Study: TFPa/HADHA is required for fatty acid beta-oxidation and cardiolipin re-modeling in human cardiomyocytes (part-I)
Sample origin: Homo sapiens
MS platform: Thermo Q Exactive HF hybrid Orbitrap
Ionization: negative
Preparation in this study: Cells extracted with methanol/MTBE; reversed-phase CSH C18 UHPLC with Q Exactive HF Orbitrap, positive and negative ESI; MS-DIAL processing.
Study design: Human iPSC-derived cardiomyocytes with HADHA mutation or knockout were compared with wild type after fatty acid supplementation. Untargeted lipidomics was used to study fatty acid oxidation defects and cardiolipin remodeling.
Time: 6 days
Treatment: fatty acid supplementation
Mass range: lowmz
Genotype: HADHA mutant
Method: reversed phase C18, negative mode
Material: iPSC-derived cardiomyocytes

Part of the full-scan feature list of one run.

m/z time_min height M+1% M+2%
872.640 6.07 1.6e6 53 15
409.405 6.08 1.9e6 29 -
675.521 6.08 1.4e6 40 12
718.540 6.09 8.4e6 42 11
701.537 6.15 1.3e6 51 9
744.556 6.16 3.1e7 - -
624.558 6.16 2.7e7 41 10
752.561 6.16 2.4e7 47 12
610.542 6.16 1.9e7 41 8
627.532 6.16 6.5e6 39 9
600.514 6.16 4.2e6 37 31
158.974 6.16 2.3e6 - -
564.536 6.16 1.8e6 31 7
724.520 6.16 1.1e6 50 12
745.560 6.19 1.4e7 26 -
100.932 6.19 1.7e6 - -
770.572 6.20 2.7e6 50 14
608.563 6.20 1.8e6 41 -
594.547 6.20 1.4e6 42 10
100.932 6.24 1.8e6 - -
100.932 6.27 1.8e6 - -
778.577 6.33 9.5e6 49 16
752.561 6.33 1.4e7 49 13
623.574 6.39 7.8e7 43 10
609.558 6.39 7.2e7 43 10
626.548 6.39 1.7e7 40 10
599.530 6.39 1.5e7 40 32
563.552 6.39 5.1e6 38 9
723.536 6.39 4.1e6 53 18
702.545 6.42 4.4e6 46 -
100.932 6.42 1.7e6 - -
100.932 6.46 2.0e6 - -
728.561 6.48 1.7e7 46 12
423.421 6.48 8.3e6 30 5
491.360 6.48 2.7e6 - -
449.313 6.48 1.2e6 33 4
796.587 6.50 9.3e6 51 14
871.693 6.57 1.2e7 55 17
239.059 6.57 7.6e6 - -
845.677 6.57 5.0e6 53 15
857.677 6.57 4.2e6 55 17
313.079 6.57 4.1e6 - -
165.040 6.57 3.3e6 4 7
754.577 6.57 3.0e6 51 13
223.028 6.57 2.2e6 - -
127.000 6.58 1.1e6 - -
831.661 6.59 1.8e6 51 19
623.574 6.62 1.9e6 44 12
637.590 6.62 1.7e6 43 10
529.463 6.63 2.5e7 40 8
100.932 6.67 2.1e6 - -
627.521 6.70 1.5e6 37 10
640.564 6.71 2.1e6 41 11
127.000 6.72 1.3e6 - -
623.574 6.73 3.4e6 45 10
613.545 6.73 1.4e6 - -
637.590 6.75 3.5e6 44 10
653.537 6.76 8.0e6 44 9
703.553 6.76 6.3e6 48 13
100.932 6.76 3.7e6 - -
689.537 6.76 3.5e6 41 12
639.521 6.76 2.6e6 43 9
772.587 6.76 2.0e6 49 13
146.965 6.76 1.1e6 - -
780.593 6.80 1.3e7 49 14
679.553 6.81 2.8e6 48 8
665.537 6.82 1.6e6 40 10
652.589 6.84 3.6e6 44 10
638.573 6.84 3.1e6 49 13
628.545 6.84 2.2e6 41 32
100.932 6.85 3.1e6 - -
655.564 6.85 2.9e6 43 10
437.436 6.85 1.9e6 32 6
680.578 6.92 2.3e6 - -
707.596 6.92 2.0e6 52 14
704.621 6.92 1.8e6 46 12
681.580 6.92 1.7e6 49 21
690.605 6.92 1.4e6 48 10
782.608 6.92 1.3e6 48 15
146.965 7.00 1.3e6 - -
100.932 7.01 3.1e6 - -
239.059 7.05 2.3e6 - -
313.079 7.05 1.9e6 23 12
165.040 7.05 1.7e6 - -
127.000 7.05 1.3e6 - -
651.605 7.06 4.2e7 46 10
637.589 7.06 3.9e7 44 10
654.580 7.06 1.5e7 43 9
627.561 7.06 1.3e7 45 33
591.584 7.06 4.0e6 42 8
751.567 7.06 3.8e6 60 18
756.592 7.07 2.8e6 51 11
100.932 7.13 3.2e6 - -
491.360 7.22 1.7e6 31 7
100.932 7.22 1.5e6 - -
873.708 7.22 4.9e6 54 14
451.452 7.22 4.7e6 31 6
859.692 7.22 2.3e6 55 14
705.569 7.24 2.5e6 - -
691.553 7.24 1.4e6 44 -
706.572 7.27 1.2e6 - -
127.000 7.27 1.6e6 - -
127.000 7.37 1.8e6 - -
146.965 7.37 1.3e6 - -
367.244 7.39 1.5e6 - -
100.932 7.42 3.5e6 - -
681.568 7.42 1.8e6 40 -
127.000 7.43 2.0e6 - -
709.611 7.45 8.5e6 47 11
806.598 7.45 2.0e6 56 17
646.614 7.45 1.5e6 42 10
682.592 7.46 9.6e6 60 37
706.636 7.47 1.6e7 51 12
692.621 7.47 1.2e7 48 12
127.000 7.48 2.2e6 - -
680.621 7.50 4.4e6 47 12
666.605 7.50 3.1e6 49 11
239.059 7.50 1.8e6 - -
165.040 7.50 1.5e6 6 7
313.079 7.50 1.1e6 - -
656.576 7.51 3.2e6 46 36
100.932 7.59 3.4e6 - -
127.000 7.59 2.0e6 - -
100.932 7.69 3.5e6 - -
679.637 7.72 1.0e6 45 12
100.932 7.77 3.5e6 - -
127.000 7.86 2.2e6 - -
146.965 7.88 1.5e6 - -
239.059 7.91 1.5e6 - -
127.000 7.95 2.1e6 - -
479.484 7.96 2.2e6 37 8
100.932 7.97 3.5e6 - -
367.244 7.98 1.7e6 - -
100.932 8.03 3.5e6 - -
127.000 8.03 2.4e6 - -
710.472 8.08 2.5e6 104 -
100.932 8.08 2.3e6 - -
491.360 8.09 3.6e6 38 7
684.608 8.11 1.3e6 49 37
711.627 8.11 1.2e6 50 11
694.636 8.13 8.2e6 47 12
708.652 8.14 1.2e7 49 13
723.480 8.16 8.2e6 90 -
100.932 8.18 1.5e6 - -
100.932 8.22 2.1e6 - -
736.488 8.26 1.6e6 83 -
134.893 8.26 1.1e6 - -
239.059 8.30 2.3e6 - -
313.079 8.30 1.4e6 21 15
165.040 8.30 1.2e6 - -
127.000 8.32 2.4e6 - -
100.932 8.33 3.3e6 - -
146.965 8.35 1.1e6 - -
100.932 8.36 3.8e6 - -
127.000 8.36 2.6e6 - -
367.244 8.36 1.7e6 - -
711.480 8.45 1.3e6 77 -
724.488 8.50 5.8e6 92 -
505.375 8.50 4.6e6 37 -
463.328 8.50 2.4e6 35 -
449.313 8.50 1.7e6 - -
358.151 8.50 1.3e6 20 -
100.932 8.54 1.9e6 - -
127.000 8.61 2.7e6 - -
239.059 8.64 1.6e6 - -
313.079 8.64 1.1e6 19 15
100.932 8.65 3.8e6 - -
100.932 8.74 3.8e6 - -
146.965 8.74 1.1e6 - -
100.932 8.81 2.5e6 - -
863.694 8.81 2.2e6 65 19
725.496 8.81 2.1e6 82 -
115.919 8.91 1.0e6 - -
100.932 8.93 4.1e6 - -
146.965 8.93 1.1e6 - -
127.000 8.94 3.2e6 - -
127.000 9.02 3.3e6 - -
115.919 9.04 1.0e6 - -
146.965 9.05 1.4e6 - -
100.932 9.08 4.4e6 - -
367.244 9.08 2.6e6 20 35
115.919 9.08 1.1e6 - -
127.000 9.11 3.5e6 - -
127.000 9.19 3.5e6 - -
141.016 9.24 1.1e7 - -
112.984 9.28 1.1e6 - -
127.000 9.37 3.7e6 - -
112.984 9.37 1.1e6 - -
100.932 9.43 4.3e6 - -
127.000 9.46 3.4e6 - -
100.932 9.50 4.1e6 - -
158.975 9.55 7.5e6 - -
127.000 9.55 3.8e6 4 -
115.919 9.55 1.1e6 - -
115.919 9.67 1.1e6 - -
127.000 9.72 3.9e6 - -
141.016 9.75 1.2e7 - -
115.920 9.76 1.0e6 - -
127.000 9.78 3.8e6 - -
115.919 9.81 1.2e6 - -
146.965 9.86 1.4e6 - -
100.932 9.86 4.8e6 - -
112.984 9.99 1.2e6 - -
127.000 10.00 4.1e6 - -
115.920 10.03 1.3e6 - -
100.932 10.07 4.9e6 - -
127.000 10.12 4.2e6 - -
127.000 10.15 4.1e6 - -
127.000 10.19 4.4e6 - -
112.984 10.21 1.3e6 - -
127.000 10.23 4.4e6 - -
127.000 10.27 4.5e6 - -
115.919 10.27 1.1e6 - -
146.965 10.32 3.6e6 - -
112.984 10.33 1.5e6 - -
100.932 10.38 3.8e6 - -
127.000 10.39 4.6e6 - -
100.932 10.42 4.4e6 - -
115.919 10.42 1.1e6 - -
217.003 10.44 2.7e6 - -
158.975 10.46 7.4e6 - -
100.932 10.47 4.0e6 - -
100.932 10.48 4.4e6 - -
115.919 10.48 1.2e6 - -
112.984 10.51 1.4e6 - -
127.000 10.54 4.7e6 - -
100.932 10.63 5.3e6 - -
505.375 10.67 6.3e6 34 -
202.987 10.68 1.6e6 - -
127.000 10.69 5.6e6 - -
100.932 10.69 2.6e6 - -
463.328 10.71 3.5e6 - -
112.984 10.71 2.1e6 - -
112.984 10.73 1.8e6 - -
100.932 10.75 2.9e6 - -
127.000 10.76 5.0e6 - -
112.984 10.78 1.4e6 - -
100.932 10.83 4.4e6 - -
127.000 10.84 5.2e6 - -
112.984 10.86 1.4e6 - -
127.000 10.89 5.1e6 - -
115.919 10.90 1.2e6 - -
100.932 11.00 5.4e6 - -
115.919 11.01 1.4e6 - -
112.984 11.03 1.5e6 - -
127.000 11.08 5.4e6 - -
112.984 11.08 1.7e6 - -
146.965 11.11 3.0e6 - -
115.919 11.17 1.2e6 - -
127.000 11.19 4.8e6 5 1
127.000 11.22 4.9e6 - -
115.919 11.22 1.1e6 - -
112.984 11.23 1.4e6 - -
127.000 11.25 4.9e6 - -
127.000 11.32 4.9e6 - -
159.975 11.34 1.1e6 - -
158.975 11.35 9.3e6 3 3
115.919 11.35 1.5e6 - -
100.932 11.36 6.5e6 - -
127.000 11.38 4.8e6 - -
127.000 11.43 5.2e6 - -
115.920 11.50 1.5e6 - -
391.289 11.58 3.7e7 24 2
127.000 11.58 7.1e6 3 -
244.065 11.58 5.4e6 9 4
230.049 11.58 2.7e6 6 -
112.984 11.58 2.1e6 2 -
358.151 11.58 1.5e6 21 -
184.043 11.59 2.6e6 11 10
100.932 11.61 2.5e6 - -
112.985 11.63 1.8e6 - -
464.331 11.64 1.1e6 - -
491.360 11.69 2.7e6 - -
159.975 11.69 1.2e6 - -
115.920 11.71 1.3e6 - -
377.273 11.76 1.6e7 24 -
449.313 11.76 1.6e6 25 -
492.362 11.76 1.1e6 - -
115.920 11.77 1.4e6 - -
127.000 11.77 4.6e6 - -
127.000 11.84 4.4e6 - -
159.975 11.88 1.4e6 - -
367.244 11.88 3.7e6 - -
115.919 11.88 1.9e6 - -
127.000 11.90 3.9e6 - -
127.000 11.97 3.7e6 - -
115.919 11.97 1.9e6 - -
159.975 12.00 1.3e6 - -
139.006 12.03 1.5e6 - -
101.932 12.03 1.1e6 - -
139.006 12.07 1.7e6 - -
159.975 12.07 1.5e6 - -
101.932 12.08 1.2e6 - -
139.006 12.13 1.9e6 - -
159.975 12.13 1.4e6 - -
283.264 12.15 1.0e7 - -
255.233 12.15 8.2e6 - -
369.241 12.15 1.3e6 - -
159.975 12.25 1.5e6 - -
1025.965 12.34 6.9e6 76 29
146.965 12.34 4.2e6 - -
293.176 12.34 1.6e6 - -
139.006 12.36 2.8e6 - -
256.236 12.36 1.4e6 - -
101.932 12.36 1.2e6 - -
119.946 12.36 1.0e6 - -
284.268 12.40 1.9e6 - -
159.975 12.48 1.6e6 - -
115.919 12.50 2.7e6 - -
101.932 12.51 1.4e6 - -
116.927 12.52 1.4e6 - -
156.980 12.52 1.2e6 - -
433.336 12.53 7.0e6 - -
115.919 12.54 4.5e6 - -
101.932 12.54 2.4e6 - -
286.112 12.56 1.0e6 21 -
434.339 12.57 1.9e6 - -
159.975 12.59 4.0e6 - -
115.919 12.61 6.5e6 - -
101.932 12.61 3.4e6 7 -
288.031 12.62 5.4e6 - -
134.894 12.62 1.1e6 - -
156.980 12.63 2.0e6 - -
158.974 12.64 3.8e7 3 3
115.919 12.64 6.6e6 - -
159.975 12.64 4.4e6 11 -
101.932 12.64 3.6e6 - -
100.932 12.65 2.6e7 - -
287.994 12.65 4.1e6 14 -
243.953 12.65 1.8e6 - -
419.320 12.65 1.7e6 - -
258.901 12.65 1.1e6 - -
101.933 12.65 3.0e6 - -
159.975 12.67 4.2e6 - -
134.046 12.68 1.2e6 4 -
244.065 12.68 3.3e6 8 3
184.043 12.68 1.8e6 6 -
230.049 12.68 1.3e6 - -
158.938 12.68 1.3e6 - -
112.984 12.69 2.6e6 - -
276.992 12.70 3.9e6 - -
358.995 12.70 2.9e6 10 -
344.979 12.70 2.7e6 - -
262.976 12.70 2.3e6 - -
426.982 12.70 1.7e6 - -
194.988 12.70 1.4e6 - -
330.964 12.70 1.2e6 - -
412.967 12.70 1.2e6 - -
141.016 12.71 6.6e7 4 1
127.000 12.71 1.8e7 4 1
291.008 12.71 3.8e6 9 -
223.020 12.71 3.2e6 - -
217.003 12.71 2.4e6 7 -
305.023 12.71 2.3e6 9 -
209.004 12.71 2.2e6 7 -
373.011 12.71 2.0e6 10 -
202.987 12.71 1.1e6 - -
440.998 12.71 1.0e6 - -
234.976 12.72 1.8e6 - -
116.928 12.74 2.0e6 - -
114.935 12.74 1.8e6 - -
159.975 12.76 2.0e6 - -
127.000 12.92 1.3e6 - -
